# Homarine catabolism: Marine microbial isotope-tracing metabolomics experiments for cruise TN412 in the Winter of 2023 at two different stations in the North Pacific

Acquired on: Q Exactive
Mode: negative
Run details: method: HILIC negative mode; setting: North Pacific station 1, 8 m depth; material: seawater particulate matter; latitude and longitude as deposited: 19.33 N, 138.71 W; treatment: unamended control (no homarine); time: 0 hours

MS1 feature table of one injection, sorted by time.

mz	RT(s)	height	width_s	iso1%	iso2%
150.030	616	9.3e4	8	-	-
94.913	616	7.5e4	7	-	-
223.074	616	6.7e4	13	-	-
199.805	616	6.4e4	10	-	-
76.003	616	5.9e4	23	-	-
197.083	616	5.8e4	7	-	-
215.033	616	5.6e4	13	-	-
201.089	616	5.4e4	18	-	-
227.070	616	4.9e4	11	-	-
96.044	616	4.5e4	7	-	-
96.969	617	3.6e5	5	-	-
212.786	617	1.4e5	11	-	-
197.808	617	1.2e5	11	-	-
150.950	617	1.2e5	15	-	-
210.938	617	5.9e4	13	-	-
220.776	617	5.2e4	11	-	-
180.077	617	5.2e4	15	-	-
172.051	617	4.8e4	19	-	-
176.046	617	4.5e4	13	-	-
208.941	618	6.2e4	15	-	-
241.084	618	5.6e4	17	-	-
152.947	619	7.3e4	12	-	-
182.930	619	5.9e4	26	-	-
151.950	620	5.2e4	18	-	-
61.011	620	4.6e4	6	-	-
195.811	620	9.0e4	15	-	-
182.047	620	6.0e4	13	-	-
136.877	621	9.7e4	16	-	-
154.061	621	6.0e4	18	-	-
160.070	621	5.5e4	19	-	-
98.966	623	3.5e5	8	-	-
187.097	623	2.0e5	9	-	-
155.001	623	1.3e5	28	-	-
94.956	623	9.8e4	13	-	-
244.083	623	7.6e4	14	-	-
176.825	623	6.7e4	20	-	-
132.867	623	5.8e4	46	-	-
168.836	623	3.7e5	23	-	-
172.829	623	3.3e5	25	12	-
162.838	623	1.2e5	34	-	-
